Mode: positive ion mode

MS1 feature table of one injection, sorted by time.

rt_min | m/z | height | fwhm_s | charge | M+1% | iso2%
5.32 | 1499.400 | 1.3e1 | 3 | - | - | -
5.33 | 525.118 | 3.4e1 | 3 | 1 | 32 | -
5.34 | 593.055 | 2.6e1 | 2 | - | - | -
5.34 | 565.170 | 1.8e1 | 3 | - | - | -
5.35 | 508.110 | 1.7e1 | 4 | - | - | -
5.37 | 133.101 | 4.4e1 | 4 | - | - | -
5.37 | 799.166 | 2.2e1 | 3 | - | - | -
5.37 | 110.020 | 1.7e1 | 11 | - | - | -
5.37 | 993.290 | 1.3e1 | 4 | - | - | -
5.38 | 159.960 | 1.2e1 | 6 | - | - | -
5.39 | 195.141 | 3.3e1 | 4 | - | - | -
5.40 | 141.961 | 4.2e1 | 15 | - | - | -
5.40 | 111.986 | 2.0e1 | 7 | - | - | -
5.40 | 185.119 | 2.8e1 | 2 | - | - | -
5.41 | 112.961 | 1.5e1 | 3 | - | - | -
5.41 | 110.017 | 1.4e1 | 7 | - | - | -
5.42 | 835.274 | 2.3e1 | 3 | - | - | -
5.42 | 115.968 | 1.6e1 | 22 | - | - | -
5.44 | 156.973 | 1.2e1 | 9 | - | - | -
5.44 | 801.237 | 1.0e1 | 4 | - | - | -
5.45 | 520.235 | 1.7e1 | 4 | - | - | -
5.46 | 112.017 | 2.4e1 | 20 | - | - | -
5.47 | 771.218 | 1.8e1 | 3 | - | - | -
5.48 | 186.956 | 5.3e1 | 8 | - | - | -
5.48 | 491.122 | 3.2e1 | 5 | - | - | -
5.48 | 184.984 | 1.1e1 | 3 | - | - | -
5.48 | 159.960 | 1.1e1 | 6 | - | - | -
5.49 | 719.218 | 5.0e1 | 4 | 1 | 48 | -
5.49 | 685.170 | 1.7e1 | 5 | - | - | -
5.49 | 470.177 | 1.1e1 | 3 | - | - | -
5.51 | 100.508 | 1.8e1 | 13 | - | - | -
5.51 | 114.973 | 1.4e1 | 12 | - | - | -
5.52 | 111.988 | 2.7e1 | 5 | - | - | -
5.52 | 741.210 | 2.1e1 | 7 | - | - | -
5.53 | 111.982 | 2.1e1 | 5 | - | - | -
5.53 | 401.153 | 1.2e1 | 4 | - | - | -
5.54 | 714.215 | 2.7e1 | 3 | - | - | -
5.54 | 771.210 | 2.6e1 | 4 | - | - | -
5.54 | 712.206 | 1.4e1 | 4 | - | - | -
5.54 | 145.931 | 1.2e1 | 3 | - | - | -
